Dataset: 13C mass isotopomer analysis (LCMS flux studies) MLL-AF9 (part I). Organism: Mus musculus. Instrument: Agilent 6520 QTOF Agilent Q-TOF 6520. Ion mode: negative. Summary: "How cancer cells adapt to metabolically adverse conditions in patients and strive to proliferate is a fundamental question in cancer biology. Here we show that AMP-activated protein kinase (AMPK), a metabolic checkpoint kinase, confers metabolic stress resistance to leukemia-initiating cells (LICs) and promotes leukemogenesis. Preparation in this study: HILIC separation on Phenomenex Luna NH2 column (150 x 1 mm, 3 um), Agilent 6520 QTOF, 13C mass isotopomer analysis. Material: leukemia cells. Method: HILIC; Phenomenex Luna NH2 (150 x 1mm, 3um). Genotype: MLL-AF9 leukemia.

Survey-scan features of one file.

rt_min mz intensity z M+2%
2.64 250.142 2.3e3 - -
2.64 411.240 1.9e3 - -
2.64 708.479 1.7e3 1 -
2.64 466.156 1.6e3 - -
2.64 757.498 1.3e3 - -
2.65 353.200 5.0e3 1 -
2.65 258.920 2.9e3 - -
2.65 785.519 2.6e3 - -
2.65 397.227 2.4e3 - -
2.65 772.501 2.4e3 - -
2.65 446.355 1.8e3 - -
2.65 798.528 1.7e3 1 -
2.67 836.562 3.6e3 - -
2.67 760.503 2.5e3 - -
2.67 837.550 2.4e3 - -
2.67 686.439 2.2e3 1 -
2.67 838.549 2.2e3 - -
2.67 815.495 1.7e3 - -
2.67 232.923 1.3e3 - -
2.69 852.547 1.7e3 - -
2.69 420.090 1.5e3 - -
2.69 777.555 1.4e3 - -
2.70 786.524 2.9e3 - -
2.72 734.498 3.1e3 - -
2.72 303.070 1.6e3 - -
2.74 738.473 4.0e3 - -
2.74 765.474 3.7e3 - -
2.74 509.215 2.8e3 - -
2.74 813.538 2.5e3 - -
2.74 766.503 1.9e3 - -
2.75 877.613 2.1e3 - -
2.75 744.535 1.6e3 - -
2.75 528.303 1.5e3 - -
2.77 524.277 5.0e3 1 -
2.77 787.517 4.2e3 - -
2.77 472.345 2.8e3 - -
2.77 761.509 2.6e3 - -
2.77 251.131 2.2e3 - -
2.77 756.509 2.1e3 - -
2.77 172.956 2.0e3 - -
2.77 130.992 1.3e3 - -
2.79 760.518 3.7e3 - -
2.79 183.011 3.5e3 - -
2.79 446.335 1.9e3 - -
2.79 526.290 1.8e3 1 -
2.79 739.475 1.8e3 - -
2.79 258.062 1.7e3 - -
2.79 816.579 1.5e3 - -
2.79 814.535 1.5e3 - -
2.80 406.261 5.5e3 1 -
2.80 790.577 3.4e3 - -
2.80 768.525 3.2e3 - -
2.80 303.219 2.7e3 - -
2.80 875.603 1.6e3 - -
2.82 789.527 4.2e3 - -
2.82 488.315 4.0e3 1 -
2.82 304.063 3.3e3 - -
2.82 520.256 2.0e3 - -
2.82 590.445 1.8e3 - -
2.82 860.595 1.5e3 1 -
2.82 283.046 1.3e3 - -
2.82 741.476 1.3e3 - -
2.84 767.491 4.4e3 - -
2.84 805.508 2.5e3 - -
2.84 555.240 2.3e3 1 -
2.84 809.549 1.7e3 - -
2.85 390.269 5.9e3 - -
2.85 391.286 3.0e3 - -
2.85 536.248 2.7e3 1 -
2.85 763.506 2.7e3 - -
2.85 279.232 2.5e3 - -
2.85 835.602 2.4e3 - -
2.85 443.232 1.6e3 - -
2.85 829.285 1.6e3 - -
2.85 777.541 1.4e3 - -
2.85 307.159 1.2e3 - -
2.85 876.603 1.2e3 - -
2.87 275.169 4.3e3 - -
2.87 474.363 2.7e3 1 -
2.87 237.117 2.1e3 - -
2.87 445.126 2.0e3 - -
2.87 504.308 1.9e3 - -
2.87 915.583 1.8e3 - -
2.87 388.249 1.5e3 - -
2.89 510.226 4.1e3 1 -
2.89 762.494 3.2e3 - -
2.89 691.455 2.5e3 1 -
2.89 490.333 2.3e3 - -
2.89 345.089 1.5e3 - -
2.89 959.614 1.5e3 1 -
2.89 773.515 1.3e3 - -
2.89 943.617 1.3e3 - -
2.90 494.245 5.1e3 1 42
2.90 604.459 5.0e3 1 -
2.90 196.037 3.9e3 - -
2.90 465.147 3.8e3 - -
2.90 506.322 2.5e3 - -
2.90 579.077 2.0e3 - -
2.90 873.578 1.8e3 - -
2.90 233.077 1.7e3 - -
2.90 143.046 1.5e3 - -
2.90 435.319 1.4e3 - -
2.90 901.611 1.3e3 - -
2.90 422.268 1.2e3 - -
2.92 917.600 4.9e3 1 23
2.92 223.100 2.6e3 - -
2.92 889.570 2.0e3 1 -
2.92 140.012 1.8e3 - -
2.92 574.449 1.6e3 1 -
2.92 253.216 1.4e3 - -
2.92 739.482 1.4e3 - -
2.92 931.586 1.2e3 - -
2.94 933.597 3.6e3 1 -
2.94 554.239 2.8e3 - -
2.94 512.231 2.2e3 1 -
2.94 369.244 2.1e3 - -
2.94 526.208 1.6e3 - -
2.94 362.235 1.5e3 - -
2.94 534.355 1.3e3 - -
2.95 961.625 3.4e3 1 23
2.95 244.065 2.8e3 - -
2.95 806.574 2.7e3 - -
2.95 522.276 2.6e3 1 -
2.95 704.493 2.2e3 1 -
2.95 945.631 2.2e3 1 -
2.95 706.503 1.3e3 - -
2.95 778.543 1.3e3 - -
2.99 618.476 3.8e3 - -
2.99 378.230 2.0e3 - -
2.99 805.992 1.7e3 - -
2.99 564.351 1.7e3 - -
2.99 541.265 1.4e3 - -
3.00 424.249 2.8e3 - -
3.00 466.160 1.9e3 - -
3.00 754.526 1.7e3 - -
3.00 527.394 1.3e3 - -
3.02 619.469 1.8e3 - -
3.04 730.512 4.1e3 - -
3.04 249.151 2.4e3 - -
3.04 563.372 1.8e3 - -
3.04 421.289 1.4e3 - -
3.05 845.534 4.7e3 - -
3.05 269.054 4.6e3 - -
3.05 499.362 3.3e3 1 -
3.05 731.503 2.8e3 - -
3.05 368.255 2.4e3 - -
3.05 807.564 1.8e3 - -
3.05 261.056 1.5e3 - -
3.07 406.254 3.5e3 - -
3.07 384.261 2.2e3 - -
3.07 363.215 2.2e3 - -
3.07 757.516 2.2e3 - -
3.09 331.263 2.8e3 - -
3.09 521.325 2.7e3 - -
3.09 372.261 1.9e3 - -
3.09 408.247 1.7e3 - -
3.10 358.241 5.1e3 - -
3.10 370.279 4.0e3 1 -
3.10 271.093 2.5e3 - -
3.10 809.539 1.5e3 - -
3.10 245.047 1.5e3 - -
3.10 860.606 1.3e3 - -
3.10 509.320 1.3e3 - -
3.12 709.504 5.6e3 - -
3.12 736.493 5.5e3 - -
3.12 836.561 2.9e3 - -
3.12 507.313 2.4e3 - -
3.12 588.467 2.1e3 1 -
3.12 485.347 1.7e3 - -
3.12 471.328 1.6e3 - -
3.12 379.318 1.6e3 - -
3.12 345.095 1.5e3 - -
3.12 335.293 1.5e3 - -
3.12 342.246 1.5e3 - -
3.12 405.272 1.4e3 - -
3.14 756.522 2.8e3 - -
3.14 443.322 2.8e3 - -
3.14 733.544 2.7e3 - -
3.14 729.559 2.2e3 - -
3.14 353.315 2.0e3 - -
3.14 523.324 1.5e3 - -
3.14 342.252 1.4e3 - -
3.14 433.306 1.4e3 - -
3.14 445.328 1.3e3 - -
3.15 325.282 4.0e3 - -
3.15 768.545 2.9e3 - -
3.15 339.206 2.4e3 - -
3.15 790.570 1.7e3 - -
3.15 397.314 1.7e3 - -
3.15 396.276 1.4e3 - -
3.15 416.287 1.2e3 - -
3.17 399.308 5.8e3 1 -
3.17 305.246 4.8e3 - -
3.17 711.496 3.0e3 - -
3.17 693.468 2.3e3 1 -
3.17 814.519 1.2e3 - -
3.19 492.344 4.8e3 - -
3.19 407.349 3.1e3 1 -
3.19 337.310 3.0e3 - -
3.19 710.506 3.0e3 - -
3.19 512.334 1.8e3 - -
3.19 518.357 1.6e3 - -
3.19 494.324 1.5e3 - -
3.19 286.097 1.3e3 - -
3.20 319.237 5.4e3 1 -
3.20 297.275 3.9e3 - -
3.20 495.344 2.6e3 - -
3.20 493.318 2.4e3 - -
3.20 365.256 2.2e3 - -
3.20 780.537 2.1e3 - -
3.20 778.553 2.0e3 - -
3.20 377.238 1.8e3 - -
3.20 367.356 1.7e3 - -
3.20 409.269 1.6e3 - -
3.20 631.440 1.6e3 - -
3.20 295.261 1.5e3 - -
3.22 271.227 2.8e3 - -
3.23 280.050 2.8e3 - -
3.23 660.562 2.3e3 - -
3.23 744.514 2.0e3 - -
3.23 317.221 2.0e3 - -
3.23 289.059 1.9e3 - -
3.23 777.554 1.5e3 - -
3.23 804.538 1.4e3 - -
3.23 496.335 1.4e3 - -
3.25 383.351 3.8e3 1 -
3.25 422.248 3.5e3 1 -
3.25 691.455 3.3e3 1 -
3.25 737.499 3.2e3 - -
3.25 467.319 2.9e3 - -
3.25 689.430 2.4e3 1 -
3.25 321.236 2.2e3 - -
3.25 414.305 2.0e3 - -
3.25 419.324 1.9e3 - -
3.25 457.315 1.8e3 - -
3.25 409.366 1.6e3 - -
3.27 791.548 2.7e3 - -
3.27 845.630 2.4e3 - -
3.27 181.056 2.2e3 - -
3.27 468.320 1.6e3 - -
3.27 775.532 1.3e3 - -
3.27 375.295 1.2e3 - -
3.28 267.231 2.4e3 - -
3.28 759.549 1.9e3 - -
3.28 259.244 1.9e3 - -
3.28 466.157 1.8e3 - -
3.30 401.323 5.8e3 - -
3.30 735.521 4.3e3 - -
3.30 743.503 3.4e3 - -
3.30 134.048 2.4e3 - -
3.30 121.030 2.2e3 - -
3.30 293.179 2.0e3 - -
3.30 359.118 2.0e3 - -
3.30 814.527 1.3e3 - -
3.32 351.219 4.5e3 1 -
3.32 834.598 2.5e3 - -
3.32 778.537 1.5e3 - -
3.32 419.329 1.5e3 - -
3.32 661.400 1.5e3 - -
3.33 427.323 2.0e3 1 -
3.33 783.534 1.5e3 - -
3.33 463.328 1.4e3 - -
3.33 384.258 1.3e3 - -
3.33 275.051 1.2e3 - -
3.35 450.341 4.3e3 - -
3.35 279.159 3.2e3 1 -
3.35 239.128 3.1e3 - -
3.35 403.314 2.2e3 - -
3.35 639.476 1.3e3 - -
3.35 494.346 1.3e3 - -
3.35 321.071 1.3e3 - -
3.37 256.058 5.2e3 - -
3.37 441.275 3.2e3 - -
3.37 477.253 3.1e3 - -
3.37 167.037 3.0e3 - -
3.37 134.047 2.6e3 - -
3.37 402.323 1.9e3 - -
3.37 688.612 1.5e3 - -
3.37 442.291 1.4e3 - -
3.37 258.243 1.4e3 - -
3.38 736.514 5.6e3 1 -
3.38 490.318 2.8e3 - -
3.38 258.064 2.5e3 - -
3.38 703.540 1.7e3 - -
3.40 451.336 5.3e3 - -
3.40 820.618 3.9e3 - -
3.40 799.537 1.9e3 - -
3.40 850.636 1.3e3 1 -
3.42 278.054 5.8e3 - -
3.42 242.077 4.3e3 - -
3.42 477.257 3.0e3 - -
3.42 557.287 2.3e3 - -
3.42 474.385 1.9e3 - -
3.42 181.060 1.5e3 - -
3.42 409.374 1.2e3 - -
3.43 733.524 3.5e3 - -
3.43 533.286 1.3e3 - -
3.45 659.566 4.9e3 - -
3.45 782.534 2.8e3 - -
3.45 340.328 1.9e3 - -
3.45 447.134 1.7e3 - -
3.45 716.509 1.5e3 - -
3.47 732.517 3.6e3 - -
3.47 413.247 3.1e3 - -
3.47 449.223 3.0e3 - -
3.47 715.485 2.3e3 - -
3.47 289.062 1.7e3 - -
3.47 531.272 1.6e3 - -
3.47 199.133 1.5e3 - -
3.47 786.536 1.5e3 - -
3.48 713.474 5.7e3 - -
3.48 759.530 4.2e3 - -
3.48 218.042 3.0e3 - -
3.48 790.542 1.7e3 - -
3.48 463.344 1.3e3 - -
3.50 353.047 5.5e3 1 -
3.50 473.383 5.5e3 - -
3.50 247.040 4.8e3 - -
3.50 193.054 3.2e3 - -
3.50 660.571 2.6e3 - -
3.50 215.032 2.0e3 - -
3.50 734.529 2.0e3 - -
3.50 451.226 1.5e3 - -
3.50 706.498 1.3e3 - -
3.52 714.479 5.9e3 - -
3.52 245.042 2.8e3 - -
3.52 242.222 1.3e3 - -
3.53 484.276 3.0e3 - -
3.53 258.060 2.0e3 - -
3.55 507.272 5.5e3 1 -
3.55 225.184 2.3e3 - -
3.55 662.482 1.6e3 - -
3.55 689.490 1.5e3 - -
3.55 274.052 1.3e3 - -
3.57 172.956 1.6e3 - -
3.57 688.609 1.4e3 - -
3.58 269.216 2.1e3 - -
3.60 710.531 1.2e3 - -
3.62 299.257 5.0e3 1 -
3.62 723.516 1.7e3 - -
3.62 794.550 1.5e3 - -
3.63 299.258 4.8e3 1 -
3.63 481.257 3.5e3 1 -
3.65 688.491 3.5e3 1 -
3.65 808.545 1.8e3 1 -
3.65 200.171 1.3e3 - -
3.65 214.188 1.3e3 - -
3.68 693.471 2.7e3 - -
3.70 244.161 2.4e3 - -
3.72 269.216 2.0e3 - -
3.72 335.231 1.8e3 - -
3.72 839.562 1.7e3 - -
3.73 722.503 2.1e3 1 -
3.73 840.539 1.6e3 - -
3.73 807.553 1.6e3 - -
3.73 710.546 1.2e3 - -
3.73 794.546 1.2e3 - -
3.75 758.532 3.5e3 - -
3.75 864.543 2.3e3 1 -
3.75 299.202 1.3e3 - -
3.75 395.093 1.3e3 - -
3.77 838.559 3.2e3 - -
3.77 286.099 1.6e3 - -
3.77 181.064 1.5e3 - -
3.77 484.360 1.3e3 - -
3.78 806.542 2.7e3 1 -
3.78 200.173 1.3e3 - -
3.80 721.498 4.7e3 - -
3.80 780.523 3.5e3 1 -
3.80 901.543 3.3e3 - -
3.80 297.242 2.7e3 - -
3.80 257.174 2.0e3 - -
3.80 715.501 1.9e3 - -
3.80 281.244 1.7e3 - -
3.82 789.543 4.6e3 - -
3.82 723.513 1.5e3 - -
3.83 185.153 4.8e3 1 -
3.83 815.523 2.1e3 - -
3.83 791.531 2.0e3 1 -
3.83 388.825 1.4e3 - -
3.85 297.240 2.4e3 - -
3.85 445.131 1.9e3 - -
3.87 331.148 4.9e3 1 -
3.87 899.531 1.4e3 - -
3.87 311.216 1.3e3 - -
3.88 814.529 3.9e3 1 -
3.88 875.528 1.9e3 1 -
3.88 812.542 1.2e3 - -
3.90 168.065 3.2e3 - -
3.90 269.210 1.5e3 - -
3.90 865.536 1.5e3 1 60
3.92 267.160 5.5e3 1 -
3.92 237.104 1.8e3 - -
3.92 151.041 1.5e3 - -
3.92 849.513 1.3e3 - -
3.93 393.363 2.0e3 - -
3.93 334.082 1.4e3 - -
3.93 398.289 1.3e3 - -
3.93 205.124 1.3e3 - -
3.95 223.169 2.3e3 - -
